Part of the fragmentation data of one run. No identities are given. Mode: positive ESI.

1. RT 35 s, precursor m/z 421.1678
421.1679 | 100
419.1507 | 13
242.0996 | 2
289.1247 | 2

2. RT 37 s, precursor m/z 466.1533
466.1535 | 100
181.0729 | 44
417.0937 | 20
273.0508 | 16
255.0409 | 6
138.0675 | 4
418.0966 | 3
182.0765 | 3
435.1060 | 3
237.0328 | 3
403.1064 | 3
289.1242 | 2
399.0850 | 2
421.1178 | 2

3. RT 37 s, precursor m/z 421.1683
421.1678 | 100
419.1505 | 24
403.1064 | 21
242.1001 | 15
181.0710 | 8
242.1867 | 7
244.0559 | 7
225.1618 | 5
404.1131 | 3
405.1095 | 3
255.0401 | 2
273.0516 | 2
289.1240 | 2
417.0944 | 1

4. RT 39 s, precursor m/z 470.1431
181.0727 | 100
417.0948 | 48
273.0508 | 29
467.1564 | 10
182.0748 | 9
255.0416 | 9
418.0959 | 8
138.0672 | 8
399.0841 | 6
237.0296 | 5
435.1063 | 5
468.1624 | 4
289.1263 | 4
403.1043 | 3

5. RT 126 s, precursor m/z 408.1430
217.0703 | 100
241.0761 | 77
232.0722 | 76
320.1078 | 25
235.0811 | 23
195.0867 | 21
144.0372 | 19
287.0663 | 19
204.0632 | 17
166.0433 | 17
153.0430 | 14
194.0807 | 13
195.0607 | 12
273.0500 | 12

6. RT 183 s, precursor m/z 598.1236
291.0869 | 100
139.0397 | 42
292.0886 | 17
123.0456 | 13
165.0561 | 12
313.0692 | 12
273.0740 | 3
365.0543 | 3
147.0465 | 3
347.0450 | 3
310.0607 | 3
207.0673 | 2
151.0412 | 2
293.0901 | 2

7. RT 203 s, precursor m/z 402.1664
250.1184 | 100
402.1648 | 62
191.0712 | 49
233.0929 | 15
123.0448 | 13
151.0399 | 12
190.0870 | 9
251.1234 | 9
192.0755 | 7
154.0853 | 6
229.1557 | 6
165.0536 | 5
208.1005 | 5
86.0986 | 5

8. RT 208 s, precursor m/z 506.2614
203.1031 | 100
205.0964 | 18
120.0811 | 12
70.0674 | 8
177.1038 | 8
204.1045 | 6
200.1481 | 5

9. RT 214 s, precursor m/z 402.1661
250.1199 | 100
402.1651 | 88
191.0706 | 65
233.0924 | 25
251.1224 | 17
151.0405 | 11
208.0958 | 10
112.0864 | 10
123.0432 | 9
192.0751 | 9
190.0878 | 8
165.0537 | 7
163.0752 | 5
70.0678 | 5

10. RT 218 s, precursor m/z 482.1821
165.0554 | 100
317.1030 | 63
123.0454 | 16
318.1061 | 15
166.0580 | 9
147.0453 | 6
153.0564 | 5
207.0670 | 5
195.0677 | 5
319.1050 | 3
177.0568 | 3

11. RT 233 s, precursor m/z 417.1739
417.1734 | 100
355.1715 | 13
357.1491 | 8
146.0954 | 8
356.1735 | 7
273.1322 | 6
307.1039 | 4
160.0965 | 3
158.0960 | 3
287.0710 | 3
399.1666 | 3
158.9999 | 2

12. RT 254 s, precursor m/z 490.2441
303.0868 | 100
151.0399 | 53
207.1019 | 42
304.0907 | 22
165.0554 | 9
152.0444 | 8
123.0451 | 8
208.1059 | 6
359.1483 | 6
181.0498 | 6
139.0389 | 5
303.0340 | 5
285.0763 | 5
360.1591 | 4

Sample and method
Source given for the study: food metagenome
Acquired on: maXis
Extract: ethanol-water (19:1)
Food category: food_source_plant
Material: Chocolate_sweet_or_dark
Setting: solid material, frozen
Method: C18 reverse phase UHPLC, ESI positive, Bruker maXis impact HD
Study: GFOP - Food - Beverage - Data set 1
Keywords: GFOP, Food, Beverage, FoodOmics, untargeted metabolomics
